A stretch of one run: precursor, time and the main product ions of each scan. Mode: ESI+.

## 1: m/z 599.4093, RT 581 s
105.070 (27), 107.086 (33), 119.086 (33), 121.101 (47), 133.101 (26), 145.101 (28), 157.101 (33), 165.091 (45), 167.107 (27), 203.143 (38), 221.154 (59), 233.154 (55), 507.348 (85), 599.411 (100)

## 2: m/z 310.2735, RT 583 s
81.070 (100), 86.060 (50), 93.070 (22), 95.086 (57), 105.070 (16), 107.086 (18), 109.101 (25), 121.101 (22), 123.117 (16), 131.086 (16), 135.117 (16), 145.101 (16), 274.252 (15), 292.264 (86)

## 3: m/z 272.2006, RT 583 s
158.096 (1), 172.113 (1), 174.128 (20), 197.132 (1), 198.127 (1), 199.136 (13), 214.159 (32), 215.167 (7), 254.247 (1), 272.201 (100)

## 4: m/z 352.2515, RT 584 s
81.070 (12), 83.086 (6), 95.086 (16), 97.101 (4), 105.996 (9), 109.101 (12), 123.117 (4), 124.006 (62), 238.253 (1), 252.268 (11), 311.161 (3), 317.212 (3), 334.241 (100), 352.253 (29)

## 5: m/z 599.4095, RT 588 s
107.086 (33), 119.086 (43), 121.101 (44), 143.086 (30), 145.101 (33), 157.101 (43), 165.091 (41), 171.117 (26), 203.143 (45), 221.154 (70), 233.154 (61), 281.189 (26), 507.347 (79), 599.413 (100)

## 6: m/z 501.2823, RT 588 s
81.070 (1), 98.984 (10), 117.055 (100), 155.011 (10), 173.021 (5), 197.022 (4), 247.058 (2), 253.046 (6), 311.257 (7), 329.269 (25), 447.346 (1), 501.279 (3)

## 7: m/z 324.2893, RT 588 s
81.070 (33), 86.060 (25), 93.070 (19), 95.086 (100), 105.070 (17), 107.086 (22), 109.101 (32), 119.086 (18), 121.101 (18), 135.117 (14), 145.101 (27), 149.133 (15), 193.195 (20), 306.279 (37)

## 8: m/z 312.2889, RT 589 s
81.070 (27), 86.060 (62), 91.054 (17), 93.070 (14), 95.086 (46), 105.070 (20), 107.085 (17), 109.101 (27), 119.086 (14), 133.101 (17), 147.117 (19), 259.242 (12), 264.269 (13), 294.279 (100)

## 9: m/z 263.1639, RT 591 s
85.065 (16), 107.085 (6), 109.101 (4), 119.086 (10), 133.065 (9), 133.101 (8), 161.096 (37), 179.107 (20), 203.144 (17), 217.159 (9), 219.139 (9), 227.144 (9), 245.154 (36), 263.164 (100)

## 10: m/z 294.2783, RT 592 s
81.070 (15), 83.086 (9), 86.060 (49), 91.054 (6), 93.070 (6), 95.086 (20), 105.070 (6), 107.086 (7), 109.101 (15), 133.101 (9), 147.117 (6), 264.269 (12), 276.268 (7), 294.279 (100)

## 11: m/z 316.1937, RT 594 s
85.065 (4), 102.091 (5), 105.034 (4), 113.042 (5), 127.058 (7), 135.117 (9), 149.060 (17), 150.063 (18), 157.105 (6), 169.105 (91), 186.131 (26), 215.110 (100), 232.137 (58), 270.188 (13)

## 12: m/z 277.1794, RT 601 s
89.060 (4), 119.049 (2), 119.086 (1), 121.101 (2), 133.101 (2), 147.044 (71), 151.096 (1), 165.055 (100), 203.107 (20), 221.118 (55), 259.170 (6), 277.179 (7)

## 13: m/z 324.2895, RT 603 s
79.054 (13), 80.050 (9), 81.070 (24), 82.065 (13), 86.060 (15), 93.070 (11), 95.086 (26), 107.086 (15), 109.101 (12), 112.076 (8), 121.101 (19), 276.269 (7), 288.268 (9), 306.279 (100)

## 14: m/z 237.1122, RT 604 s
83.049 (8), 111.044 (30), 111.080 (12), 125.060 (12), 135.044 (8), 153.055 (34), 163.039 (10), 181.050 (64), 181.122 (9), 191.107 (20), 195.102 (13), 209.117 (100), 219.102 (16), 237.112 (70)

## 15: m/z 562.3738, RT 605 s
86.097 (5), 89.060 (4), 104.107 (100), 132.102 (23), 178.108 (5), 184.074 (4), 562.375 (96)

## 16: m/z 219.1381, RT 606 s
82.945 (13), 95.086 (19), 99.044 (51), 107.086 (8), 113.963 (13), 119.086 (13), 121.101 (20), 131.086 (14), 135.080 (24), 145.101 (16), 159.117 (27), 173.133 (22), 201.127 (21), 219.139 (100)

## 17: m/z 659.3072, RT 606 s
75.044 (4), 95.882 (2), 130.107 (2), 184.074 (3), 213.033 (2), 386.468 (3), 423.218 (2), 540.237 (2), 555.260 (7), 583.299 (2), 586.274 (11), 613.298 (3), 615.322 (18), 659.306 (100)

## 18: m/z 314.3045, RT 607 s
79.054 (2), 81.070 (5), 82.065 (2), 83.086 (3), 85.101 (1), 93.070 (3), 95.086 (5), 97.101 (2), 107.086 (2), 109.101 (3), 121.101 (2), 266.284 (14), 278.284 (10), 296.294 (100)

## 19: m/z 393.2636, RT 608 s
95.086 (4), 97.065 (11), 109.101 (32), 113.060 (8), 125.060 (4), 125.096 (5), 137.096 (100), 153.091 (41), 155.107 (13), 165.127 (10), 183.138 (37), 193.123 (17), 211.133 (28), 393.263 (10)

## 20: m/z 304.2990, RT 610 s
80.050 (1), 90.977 (1), 91.054 (42), 212.237 (23), 304.299 (100)

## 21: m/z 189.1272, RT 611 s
105.070 (3), 106.904 (2), 119.085 (19), 121.973 (6), 133.101 (3), 143.085 (6), 145.101 (2), 147.117 (7), 156.093 (9), 161.097 (3), 161.132 (2), 171.117 (13), 174.104 (2), 189.127 (100)

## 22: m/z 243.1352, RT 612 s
81.070 (4), 95.086 (4), 109.102 (2), 143.934 (2), 157.100 (3), 183.116 (3), 197.133 (5), 215.180 (2), 225.127 (4), 225.164 (4), 235.220 (2), 243.136 (100)

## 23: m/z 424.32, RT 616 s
81.070 (4), 85.101 (10), 93.070 (3), 108.021 (3), 109.005 (6), 119.086 (3), 126.032 (16), 140.038 (87), 164.047 (18), 165.031 (4), 182.058 (16), 267.211 (3), 285.221 (11), 406.309 (100)

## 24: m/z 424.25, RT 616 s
81.070 (3), 85.101 (9), 108.021 (3), 109.005 (5), 119.086 (3), 126.032 (12), 131.086 (3), 140.038 (78), 164.047 (15), 165.031 (4), 182.058 (14), 285.221 (9), 406.309 (100), 424.252 (7)

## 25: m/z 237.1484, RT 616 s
81.070 (11), 95.086 (14), 107.086 (5), 121.101 (5), 135.081 (5), 135.117 (9), 163.076 (5), 172.978 (15), 180.110 (12), 181.113 (17), 191.179 (5), 196.177 (11), 219.138 (100), 237.149 (41)

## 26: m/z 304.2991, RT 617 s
80.050 (3), 90.977 (1), 91.054 (34), 212.237 (20), 304.299 (100)

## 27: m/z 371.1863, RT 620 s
95.086 (4), 109.102 (4), 130.978 (4), 147.117 (3), 151.073 (11), 173.134 (3), 200.047 (20), 243.103 (100), 243.126 (5), 259.061 (15), 282.279 (5), 325.216 (4), 339.194 (4), 371.186 (79)

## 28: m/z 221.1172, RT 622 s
105.070 (2), 133.101 (3), 137.060 (10), 147.080 (1), 151.076 (1), 161.096 (100), 165.055 (73), 175.112 (25), 179.107 (62), 193.122 (4), 203.107 (22), 221.118 (73)

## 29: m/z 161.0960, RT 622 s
91.054 (6), 93.070 (3), 105.070 (22), 117.070 (1), 119.086 (4), 121.065 (3), 128.062 (2), 131.086 (3), 133.065 (3), 133.101 (22), 143.086 (1), 145.066 (1), 146.073 (6), 161.096 (100)

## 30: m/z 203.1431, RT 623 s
119.086 (2), 143.086 (1), 145.101 (1), 155.086 (1), 156.093 (1), 157.101 (5), 159.117 (1), 161.096 (2), 161.133 (2), 170.109 (11), 185.133 (27), 203.143 (100)

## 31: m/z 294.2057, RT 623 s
161.096 (33), 165.055 (17), 175.112 (8), 179.107 (8), 203.107 (36), 221.118 (100), 277.180 (4)

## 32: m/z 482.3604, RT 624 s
86.097 (8), 104.107 (100), 125.000 (5), 184.073 (13), 482.360 (25)

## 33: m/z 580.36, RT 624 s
86.097 (12), 125.000 (5), 184.074 (100), 580.362 (11)

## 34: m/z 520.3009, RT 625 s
120.966 (10), 124.037 (3), 124.075 (2), 136.086 (2), 142.048 (3), 176.008 (8), 204.003 (17), 222.014 (2), 280.980 (2), 339.288 (12), 370.356 (2), 401.243 (20), 419.254 (100), 520.300 (52)

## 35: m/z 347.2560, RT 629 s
95.086 (7), 103.098 (4), 104.939 (4), 107.086 (7), 109.065 (6), 109.102 (4), 145.102 (4), 147.921 (4), 149.096 (5), 191.181 (5), 217.122 (4), 221.238 (4), 329.176 (7), 347.257 (100)

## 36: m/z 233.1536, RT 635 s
81.070 (1), 87.044 (1), 95.085 (1), 105.070 (1), 107.049 (3), 135.080 (1), 145.101 (1), 149.097 (4), 159.117 (2), 173.133 (4), 177.091 (14), 187.148 (1), 215.144 (1), 233.154 (100)

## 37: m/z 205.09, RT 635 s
90.948 (2), 113.964 (28), 121.028 (3), 131.974 (21), 149.024 (100), 154.990 (5), 167.034 (1)

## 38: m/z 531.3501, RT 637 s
150.173 (3), 242.875 (3), 315.079 (3), 392.425 (3), 408.710 (3), 513.282 (14), 531.352 (100)

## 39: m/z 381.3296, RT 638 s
95.086 (1), 113.017 (1), 129.048 (13), 131.027 (2), 145.043 (18), 147.022 (1), 157.101 (1), 195.123 (1), 297.197 (1), 310.105 (4), 347.289 (2), 363.319 (7), 365.299 (3), 381.330 (100)

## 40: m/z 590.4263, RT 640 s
85.101 (22), 87.044 (14), 89.060 (100), 121.065 (23), 133.086 (74), 147.080 (11), 165.091 (14), 177.112 (21), 247.205 (27), 291.232 (47), 335.257 (10), 447.259 (12), 447.349 (6), 573.403 (30)

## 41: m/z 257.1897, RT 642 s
105.070 (22), 107.086 (17), 123.081 (19), 131.086 (39), 133.101 (45), 135.117 (38), 145.101 (31), 159.117 (20), 171.117 (20), 173.133 (100), 201.127 (18), 215.180 (29), 229.195 (17), 257.190 (82)

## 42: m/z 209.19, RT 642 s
81.070 (3), 83.086 (3), 85.101 (10), 93.070 (6), 95.086 (22), 97.065 (7), 107.086 (7), 109.101 (3), 111.081 (39), 113.096 (12), 121.101 (3), 135.117 (3), 153.128 (3), 209.190 (100)

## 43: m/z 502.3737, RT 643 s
85.101 (21), 89.060 (100), 121.065 (75), 133.086 (81), 135.081 (10), 149.096 (9), 165.092 (42), 177.112 (22), 209.117 (10), 247.205 (20), 291.233 (38), 313.275 (9), 359.207 (57), 485.347 (26)

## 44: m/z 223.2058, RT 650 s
81.070 (11), 85.101 (11), 95.086 (21), 107.086 (8), 109.101 (25), 111.081 (7), 113.096 (13), 121.101 (16), 129.127 (7), 135.117 (5), 165.164 (6), 167.143 (17), 205.195 (11), 223.206 (100)

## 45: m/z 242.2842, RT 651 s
85.101 (14), 88.076 (1), 102.091 (1), 242.284 (100)

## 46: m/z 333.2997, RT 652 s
83.086 (2), 85.101 (71), 89.060 (100), 99.117 (4), 104.968 (1), 107.070 (7), 107.086 (1), 111.117 (1), 113.132 (1), 130.086 (2), 133.086 (22), 151.097 (69), 221.121 (3), 333.296 (1)

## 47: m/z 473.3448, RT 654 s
135.081 (23), 287.824 (5), 305.804 (5), 442.792 (5), 473.346 (100)

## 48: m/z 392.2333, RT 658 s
88.969 (4), 126.835 (3), 130.980 (14), 148.990 (100), 149.024 (15), 149.994 (25), 150.027 (5), 167.001 (78), 168.005 (16), 174.128 (85), 264.322 (3), 292.123 (4), 345.921 (4), 351.054 (4)

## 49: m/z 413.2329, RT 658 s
129.970 (2), 188.983 (13), 233.000 (1), 242.095 (28), 301.108 (48), 308.850 (1), 413.234 (100)

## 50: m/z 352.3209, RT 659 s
81.070 (87), 83.086 (17), 95.086 (89), 97.101 (13), 107.086 (9), 109.101 (56), 121.101 (13), 123.117 (34), 137.133 (19), 141.128 (12), 161.133 (11), 317.285 (12), 335.294 (100), 352.323 (22)

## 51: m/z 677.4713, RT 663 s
295.188 (2), 303.240 (2), 345.252 (20), 346.235 (4), 377.278 (5), 501.366 (3), 543.377 (18), 603.435 (3), 645.446 (100), 677.473 (35)

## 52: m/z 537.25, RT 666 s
281.295 (8), 282.279 (33), 299.305 (6), 407.187 (2), 409.239 (5), 421.203 (2), 435.219 (2), 436.227 (3), 437.233 (6), 449.197 (5), 481.263 (3), 508.216 (1), 509.255 (18), 537.250 (100)

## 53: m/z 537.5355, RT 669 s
281.295 (29), 282.279 (100), 299.305 (27), 310.308 (1), 537.535 (9)

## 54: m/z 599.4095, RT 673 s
95.086 (11), 97.065 (23), 113.096 (54), 119.086 (2), 137.096 (3), 147.080 (2), 155.107 (100), 157.101 (1)

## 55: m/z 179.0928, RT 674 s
95.060 (22), 96.056 (3), 97.040 (2), 110.071 (3), 120.056 (6), 122.071 (1), 137.082 (100), 138.066 (2), 161.060 (2), 161.083 (3), 179.093 (17)

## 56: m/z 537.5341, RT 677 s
281.295 (24), 282.279 (100), 299.305 (19), 537.534 (6)

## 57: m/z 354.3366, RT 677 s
81.070 (74), 83.086 (93), 85.102 (21), 95.086 (78), 97.101 (100), 103.076 (34), 109.101 (47), 111.117 (51), 123.117 (34), 135.117 (22), 161.132 (22), 301.289 (30), 319.300 (57), 336.326 (32)

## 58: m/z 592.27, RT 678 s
433.241 (2), 459.218 (43), 460.226 (13), 461.234 (7), 491.245 (4), 492.254 (4), 505.229 (2), 517.227 (3), 519.240 (10), 532.246 (5), 533.255 (39), 560.244 (4), 577.247 (5), 592.268 (100)

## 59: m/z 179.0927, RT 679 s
95.060 (22), 96.056 (4), 97.039 (2), 110.071 (4), 120.056 (6), 122.071 (1), 137.082 (100), 138.067 (3), 161.082 (4), 179.093 (17)

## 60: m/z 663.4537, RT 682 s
168.187 (1), 248.893 (1), 262.198 (1), 327.078 (30), 383.141 (55), 439.203 (72), 493.017 (1), 495.266 (100), 551.329 (53), 607.391 (34), 663.457 (9)

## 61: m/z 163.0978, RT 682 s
79.029 (4), 81.045 (36), 82.053 (31), 95.060 (10), 97.076 (6), 98.071 (7), 99.055 (1), 107.060 (2), 120.056 (2), 122.071 (100), 123.079 (28), 136.087 (31), 140.082 (30), 163.098 (90)

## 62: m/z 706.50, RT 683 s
184.780 (1), 296.941 (1), 327.077 (10), 383.142 (24), 439.204 (52), 495.266 (100), 551.329 (60), 574.161 (1), 607.392 (67), 663.454 (49), 706.499 (2)

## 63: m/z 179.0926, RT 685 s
95.060 (19), 96.056 (3), 97.040 (1), 110.071 (4), 120.056 (6), 137.082 (100), 138.066 (3), 161.061 (1), 161.082 (3), 179.093 (20)

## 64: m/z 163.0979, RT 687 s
79.029 (2), 81.045 (41), 82.053 (38), 95.060 (8), 97.076 (8), 98.072 (7), 99.056 (2), 120.056 (2), 121.076 (2), 122.071 (100), 123.079 (32), 136.087 (31), 140.082 (29), 163.098 (89)

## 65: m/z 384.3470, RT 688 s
81.070 (14), 83.086 (22), 85.101 (8), 95.086 (17), 97.101 (21), 109.101 (10), 111.117 (14), 114.091 (8), 121.101 (13), 135.117 (17), 149.133 (12), 303.305 (19), 321.315 (30), 338.342 (100)

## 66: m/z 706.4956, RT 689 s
327.077 (14), 383.141 (32), 439.204 (60), 495.266 (100), 551.329 (44), 607.392 (44), 663.454 (34)

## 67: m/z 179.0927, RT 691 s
95.060 (21), 96.056 (4), 110.071 (4), 120.056 (6), 122.072 (2), 137.082 (100), 138.067 (3), 161.083 (4), 179.093 (20)

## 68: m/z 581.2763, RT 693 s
133.101 (2), 420.229 (2), 435.219 (2), 449.234 (7), 463.214 (2), 476.221 (17), 477.224 (2), 489.228 (2), 503.245 (3), 521.255 (6), 549.250 (98), 550.259 (7), 553.280 (7), 581.276 (100)

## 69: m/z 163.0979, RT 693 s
79.029 (3), 81.045 (41), 82.053 (40), 95.060 (11), 97.076 (7), 98.072 (8), 120.055 (3), 121.076 (3), 122.071 (100), 123.079 (35), 136.087 (36), 140.082 (31), 146.071 (2), 163.098 (92)

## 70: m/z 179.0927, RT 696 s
95.060 (22), 96.056 (4), 97.040 (2), 110.071 (4), 120.056 (4), 122.071 (2), 137.082 (100), 138.066 (3), 161.083 (3), 179.093 (18)

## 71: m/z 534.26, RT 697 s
433.239 (24), 434.247 (2), 446.210 (1), 447.217 (17), 461.234 (63), 462.239 (4), 475.247 (1), 491.241 (1), 506.265 (1), 519.238 (12), 534.262 (100)

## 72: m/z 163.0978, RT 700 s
79.029 (4), 81.045 (39), 82.053 (36), 95.060 (9), 97.076 (6), 98.072 (6), 99.055 (2), 120.056 (2), 121.076 (3), 122.071 (100), 123.079 (39), 136.087 (34), 140.082 (33), 163.098 (90)

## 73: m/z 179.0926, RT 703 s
95.060 (24), 96.056 (5), 97.040 (1), 110.071 (4), 120.056 (7), 122.072 (2), 137.082 (100), 138.066 (2), 161.082 (3), 179.093 (15)

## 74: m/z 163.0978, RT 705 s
79.029 (3), 81.045 (33), 82.053 (35), 95.060 (10), 97.076 (6), 98.071 (7), 99.055 (1), 120.056 (3), 121.076 (3), 122.071 (100), 123.079 (32), 136.087 (40), 140.082 (32), 163.098 (95)

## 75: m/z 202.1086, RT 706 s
79.029 (4), 93.045 (5), 95.060 (1), 119.061 (2), 120.056 (14), 121.063 (3), 132.969 (3), 134.072 (4), 149.082 (1), 161.082 (100), 179.093 (16), 202.109 (19)

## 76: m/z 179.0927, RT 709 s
95.061 (22), 96.056 (4), 97.040 (2), 110.072 (4), 120.056 (6), 122.072 (2), 137.082 (100), 138.066 (3), 138.103 (2), 161.083 (3), 179.093 (16)

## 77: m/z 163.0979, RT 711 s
79.029 (2), 81.045 (38), 82.053 (40), 95.060 (11), 97.076 (6), 98.071 (6), 99.055 (2), 120.056 (2), 121.076 (4), 122.071 (100), 123.079 (37), 136.087 (35), 140.082 (31), 163.098 (95)

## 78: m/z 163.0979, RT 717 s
79.029 (4), 81.045 (38), 82.053 (33), 95.061 (9), 97.076 (6), 98.071 (7), 99.055 (2), 120.056 (3), 121.076 (3), 122.071 (100), 123.079 (32), 136.087 (40), 140.082 (27), 163.098 (82)

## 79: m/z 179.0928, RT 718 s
95.061 (21), 96.056 (5), 97.040 (2), 110.071 (3), 120.056 (7), 136.087 (1), 137.082 (100), 138.066 (2), 138.102 (1), 141.066 (1), 161.083 (4), 179.093 (18)

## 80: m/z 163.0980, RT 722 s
79.029 (5), 81.045 (38), 82.053 (34), 95.060 (10), 97.076 (5), 98.071 (7), 99.055 (2), 120.056 (3), 121.077 (4), 122.071 (100), 123.079 (33), 136.087 (36), 140.082 (27), 163.098 (84)

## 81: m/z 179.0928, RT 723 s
95.061 (25), 96.056 (5), 97.039 (1), 110.071 (4), 120.056 (7), 122.071 (1), 124.087 (1), 137.082 (100), 138.066 (3), 138.103 (2), 161.082 (5), 179.093 (18)

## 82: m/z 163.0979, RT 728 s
79.029 (3), 81.045 (38), 82.053 (36), 95.061 (10), 97.076 (7), 98.071 (7), 120.056 (3), 121.076 (3), 122.071 (100), 123.079 (31), 136.087 (41), 140.082 (30), 146.072 (1), 163.098 (94)

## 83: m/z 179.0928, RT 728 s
81.045 (2), 95.061 (24), 96.056 (4), 97.040 (2), 97.076 (1), 110.072 (4), 120.056 (5), 122.071 (1), 136.087 (1), 137.082 (100), 138.067 (2), 138.103 (2), 161.083 (3), 179.093 (19)

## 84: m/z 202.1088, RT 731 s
79.029 (4), 93.045 (6), 95.061 (2), 96.044 (2), 119.061 (2), 120.056 (17), 121.064 (4), 132.968 (1), 134.071 (3), 161.082 (100), 179.093 (15), 202.109 (16)

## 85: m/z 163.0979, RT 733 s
79.029 (2), 81.045 (35), 82.053 (36), 95.060 (10), 97.076 (7), 98.071 (5), 99.056 (1), 120.056 (2), 121.076 (3), 122.071 (100), 123.079 (29), 136.087 (38), 140.082 (24), 163.098 (87)

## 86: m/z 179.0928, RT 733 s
95.060 (23), 96.056 (5), 110.071 (3), 120.056 (5), 136.087 (1), 137.082 (100), 138.066 (3), 138.103 (2), 161.082 (4), 179.093 (16)

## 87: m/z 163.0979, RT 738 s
79.029 (5), 81.045 (39), 82.053 (36), 95.061 (12), 97.076 (5), 98.071 (6), 99.056 (2), 120.056 (4), 121.077 (4), 122.072 (100), 123.079 (34), 136.087 (34), 140.082 (29), 163.098 (83)

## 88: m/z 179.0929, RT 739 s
95.060 (22), 96.056 (4), 97.040 (2), 110.071 (2), 120.056 (5), 122.072 (2), 136.087 (2), 137.082 (100), 138.066 (3), 138.103 (1), 161.083 (3), 179.093 (21)

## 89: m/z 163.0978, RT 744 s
79.029 (4), 81.045 (36), 82.053 (36), 95.061 (10), 97.076 (5), 98.071 (7), 99.056 (2), 120.056 (3), 121.076 (3), 122.071 (100), 123.079 (32), 136.087 (42), 140.082 (28), 163.098 (92)

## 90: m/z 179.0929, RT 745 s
81.045 (1), 95.061 (24), 96.056 (4), 97.040 (2), 110.072 (4), 120.056 (7), 122.071 (2), 137.082 (100), 138.066 (2), 138.103 (1), 161.082 (4), 179.093 (18)

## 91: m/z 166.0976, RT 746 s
83.061 (12), 107.060 (8), 122.071 (5), 123.075 (12), 124.087 (100), 125.071 (5), 125.090 (2), 148.087 (5), 166.098 (41)

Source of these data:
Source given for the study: environmental samples
Mass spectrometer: Q Exactive
Sample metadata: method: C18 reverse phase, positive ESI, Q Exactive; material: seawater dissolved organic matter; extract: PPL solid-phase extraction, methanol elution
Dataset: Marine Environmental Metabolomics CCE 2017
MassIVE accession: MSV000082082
